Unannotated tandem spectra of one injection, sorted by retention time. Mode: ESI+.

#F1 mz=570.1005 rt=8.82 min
# Dominant [33-100%]
129.988	158.967	226.951	261.145	343.243	362.928	528.310	567.293	567.392	567.446

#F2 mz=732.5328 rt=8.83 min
# Dominant [33-100%]
698.487	698.989
# Intermediate [8-33%]
699.492	699.991	729.526
# Minor [0-8%]
226.952	294.938	698.895	699.374	730.525

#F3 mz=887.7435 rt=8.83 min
# Dominant [33-100%]
387.248	617.416	627.383	629.405	632.427	883.679	884.576	884.656	885.631	886.005

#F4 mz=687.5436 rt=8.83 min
# Dominant [33-100%]
214.156	401.231	685.438	685.506
# Intermediate [8-33%]
115.111	164.920	243.178	683.458	683.962	684.467

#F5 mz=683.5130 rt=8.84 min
# Dominant [33-100%]
214.153	243.185	369.258	401.227	402.232	403.250	618.418	649.460	680.482	681.520

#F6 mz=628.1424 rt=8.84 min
# Dominant [33-100%]
345.201	346.221	347.220	375.254	553.645	557.479	622.220	624.930	625.461	626.448

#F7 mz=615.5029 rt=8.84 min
# Dominant [33-100%]
359.219
# Intermediate [8-33%]
163.135	233.075	298.970	317.175	359.336	554.788	570.048	613.440	613.490

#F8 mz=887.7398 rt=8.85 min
# Dominant [33-100%]
345.208	613.409	629.401	883.625	884.494	884.604	884.668	885.594	885.640
# Intermediate [8-33%]
158.962

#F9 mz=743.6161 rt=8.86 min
# Dominant [33-100%]
485.287	486.290	741.527
# Intermediate [8-33%]
158.965	226.951	401.226	430.283	487.292	487.321	698.474

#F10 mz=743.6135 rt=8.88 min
# Dominant [33-100%]
226.945	485.286	486.290	487.314	741.537
# Intermediate [8-33%]
205.080	265.956	362.926	739.575	740.977

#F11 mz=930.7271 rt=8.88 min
# Dominant [33-100%]
799.845	926.644	927.662	928.644	928.704
# Intermediate [8-33%]
343.107	382.869	606.364	841.548	844.077

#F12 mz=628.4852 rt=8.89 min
# Dominant [33-100%]
211.094	225.107	311.296	347.224	390.298	576.623	625.462	626.472	626.553	626.930

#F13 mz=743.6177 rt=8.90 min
# Dominant [33-100%]
158.964	226.947	265.957	422.887	484.259	485.280	487.266	489.292	729.125	741.517

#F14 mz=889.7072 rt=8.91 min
# Dominant [33-100%]
105.073	226.954	233.076	346.205	603.353	631.414	645.451	885.641	886.641	887.649

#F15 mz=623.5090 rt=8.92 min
# Dominant [33-100%]
211.094	395.368
# Intermediate [8-33%]
149.018	173.135	212.098	255.226	620.405	620.485	621.465	621.514

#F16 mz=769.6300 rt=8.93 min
# Dominant [33-100%]
158.963	226.954	362.925	513.328	698.993	767.593
# Intermediate [8-33%]
485.283	488.319	515.359	766.582

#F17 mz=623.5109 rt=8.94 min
# Dominant [33-100%]
211.096
# Intermediate [8-33%]
145.102	212.092	260.251	395.361	396.380	485.363	620.433	620.499	621.787

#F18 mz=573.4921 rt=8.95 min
# Dominant [33-100%]
261.145	411.368
# Intermediate [8-33%]
85.029	111.082	119.087	261.101	275.161	570.420	571.063	571.434

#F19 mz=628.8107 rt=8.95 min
# Dominant [33-100%]
175.114	317.175	319.193	345.200	373.234	562.481	604.392	609.390	623.862	626.444

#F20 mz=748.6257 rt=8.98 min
# Dominant [33-100%]
158.963	226.956	405.321	681.525	709.375	713.007	744.561	745.186	745.535	746.552

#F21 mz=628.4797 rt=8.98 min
# Dominant [33-100%]
315.162	318.187	345.216	371.231	403.250	624.936	625.479	626.423	626.485	626.527

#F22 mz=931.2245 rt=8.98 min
# Dominant [33-100%]
226.949	265.959	362.941	566.880	687.486	927.665	928.632	928.685	929.668
# Intermediate [8-33%]
763.523

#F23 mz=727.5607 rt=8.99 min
# Dominant [33-100%]
226.951	280.272	473.298	593.451	685.438	698.498	723.571	725.492	725.570	725.989

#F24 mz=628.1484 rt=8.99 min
# Dominant [33-100%]
216.922	226.954	317.189	321.134	571.430	609.419	624.432	624.480	624.619	625.489

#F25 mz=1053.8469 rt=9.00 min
# Dominant [33-100%]
158.958	226.951
# Intermediate [8-33%]
158.984	193.117	265.964	324.278	479.294	509.364	1050.806	1051.745

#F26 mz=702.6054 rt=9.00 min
# Dominant [33-100%]
158.962	226.954	698.988	699.487	699.526	699.994	700.547
# Intermediate [8-33%]
401.228	447.272	698.483

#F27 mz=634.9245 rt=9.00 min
# Dominant [33-100%]
226.954
# Intermediate [8-33%]
90.977	158.963	295.001	348.239	362.936	575.466	601.410	631.475	632.478

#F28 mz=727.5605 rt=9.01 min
# Dominant [33-100%]
226.953	470.285	663.492	685.444	723.568	724.515	724.579	725.497	725.574	725.968

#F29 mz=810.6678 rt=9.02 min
# Dominant [33-100%]
129.989	158.966	197.978	265.963	387.216	401.937	485.294	529.352	553.345	809.007

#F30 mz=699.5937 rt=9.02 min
# Dominant [33-100%]
158.963	226.950	311.299	401.229	415.193	417.223	445.245
# Intermediate [8-33%]
418.223	429.260	668.482

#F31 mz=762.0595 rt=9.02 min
# Dominant [33-100%]
226.950	727.508	728.011	728.507	758.564	759.545	760.520
# Intermediate [8-33%]
265.956	726.491	758.513

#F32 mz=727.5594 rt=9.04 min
# Dominant [33-100%]
685.431	723.560	724.242	724.506	725.498	725.536	725.977
# Intermediate [8-33%]
365.130	660.474	690.485

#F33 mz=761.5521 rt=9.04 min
# Dominant [33-100%]
727.509	728.009	728.506	759.547
# Intermediate [8-33%]
726.505	757.577	758.539	758.576	759.048	761.552

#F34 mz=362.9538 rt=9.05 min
# Dominant [33-100%]
158.964	226.954	361.221
# Intermediate [8-33%]
217.946	226.985	233.202	250.194	291.155	333.699	352.314

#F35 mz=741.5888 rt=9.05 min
# Dominant [33-100%]
226.950	265.963	485.286
# Intermediate [8-33%]
401.939	459.269	469.921	677.480	738.016	739.515	739.604

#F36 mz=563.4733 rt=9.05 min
# Dominant [33-100%]
158.967	226.953	560.524
# Intermediate [8-33%]
227.953	294.938	362.923	430.908	545.371	560.445	561.518

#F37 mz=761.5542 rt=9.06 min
# Dominant [33-100%]
727.507	728.007	728.515
# Intermediate [8-33%]
728.447	729.016	757.518	757.582	758.581	759.561	761.546

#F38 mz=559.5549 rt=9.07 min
# Dominant [33-100%]
54.053	148.119	226.957	233.110	273.972	345.236	387.053	451.380	541.408	557.499

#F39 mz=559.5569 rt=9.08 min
# Dominant [33-100%]
184.975	216.916	233.115	234.114	238.062	282.279	287.053	433.296	499.497	557.411

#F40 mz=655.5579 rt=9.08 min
# Dominant [33-100%]
265.280	280.994	385.228	436.364	525.293	628.924	652.083	653.130	653.525	653.923

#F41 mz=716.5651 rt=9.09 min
# Dominant [33-100%]
173.153	713.543	714.000	714.535
# Intermediate [8-33%]
185.134	214.157	226.954	243.941	712.481	714.511

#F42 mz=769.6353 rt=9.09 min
# Dominant [33-100%]
158.966	226.952	227.953	485.285	486.289	487.300	513.321	727.511	728.001
# Intermediate [8-33%]
766.185

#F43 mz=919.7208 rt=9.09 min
# Dominant [33-100%]
226.952	265.961	915.610	915.671	916.671	917.633	917.673	918.133
# Intermediate [8-33%]
158.978	387.200

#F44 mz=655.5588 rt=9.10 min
# Dominant [33-100%]
109.054	226.951	300.281	301.878	345.208	346.223	399.330	496.825	622.441	653.509

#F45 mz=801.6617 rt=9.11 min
# Dominant [33-100%]
226.953	799.625
# Intermediate [8-33%]
158.961	367.191	531.390	545.361	547.356	559.382	783.871	799.515

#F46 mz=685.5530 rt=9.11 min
# Dominant [33-100%]
401.230
# Intermediate [8-33%]
401.277	402.232	403.249	429.267	666.799	683.468	683.971	685.563
# Minor [0-8%]
226.948

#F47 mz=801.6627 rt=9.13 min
# Dominant [33-100%]
799.625
# Intermediate [8-33%]
226.954	294.942	503.292	545.362	546.383	727.510	766.531	798.589	798.643

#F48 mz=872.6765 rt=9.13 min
# Dominant [33-100%]
226.954	869.616	869.680
# Intermediate [8-33%]
362.924	430.919	461.256	605.885	634.878	870.639	870.685

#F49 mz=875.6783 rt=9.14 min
# Dominant [33-100%]
158.963	226.951	872.613	873.113	873.613	874.107
# Intermediate [8-33%]
197.977	265.965	362.929	430.922

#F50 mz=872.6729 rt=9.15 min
# Dominant [33-100%]
226.951	265.963	430.916	469.294	469.921	559.510	766.603	869.598	869.634	870.653

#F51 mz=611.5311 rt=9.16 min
# Dominant [33-100%]
172.096	301.197	329.203	330.850	365.146	589.398	590.405	609.424	609.510
# Intermediate [8-33%]
472.345

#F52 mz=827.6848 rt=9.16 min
# Dominant [33-100%]
226.953	728.008	825.641
# Intermediate [8-33%]
164.915	265.966	359.204	559.376	695.351	759.795	825.584

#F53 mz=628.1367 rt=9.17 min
# Dominant [33-100%]
191.033	317.171	318.177	347.211	559.372	560.374	625.494
# Intermediate [8-33%]
158.962	518.375	624.935

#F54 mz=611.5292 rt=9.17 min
# Dominant [33-100%]
179.060	205.046	267.155	479.359	487.298	589.413	589.739	590.066	608.953	609.410

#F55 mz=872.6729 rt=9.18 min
# Dominant [33-100%]
226.951	265.964	430.911	537.897	559.376	635.870	734.356	869.664	870.605	870.668

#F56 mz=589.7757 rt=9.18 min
# Dominant [33-100%]
158.960	276.173	304.156	319.273	522.412	550.780	586.923	587.316	587.443	587.551

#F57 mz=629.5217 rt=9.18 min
# Dominant [33-100%]
191.027	317.174
# Intermediate [8-33%]
318.179	343.184	343.223	347.224	559.376	593.429	593.918	627.462

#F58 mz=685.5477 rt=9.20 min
# Dominant [33-100%]
401.229	402.232
# Intermediate [8-33%]
158.963	226.951	682.523	683.483
# Minor [0-8%]
141.169	211.145	403.236	418.254

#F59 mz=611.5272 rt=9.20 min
# Dominant [33-100%]
293.099	329.214	494.329	575.454	589.415	589.730	590.081	609.360	609.749	609.974

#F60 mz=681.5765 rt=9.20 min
# Dominant [33-100%]
401.229
# Intermediate [8-33%]
129.985	226.952	402.238	427.311	595.479	679.492	679.556
# Minor [0-8%]
429.244	597.485

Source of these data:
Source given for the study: LapTop
MS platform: maXis
Study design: 47 runs from 96-well plate positions, measured on a maXis instrument.
Title: LapTop v2
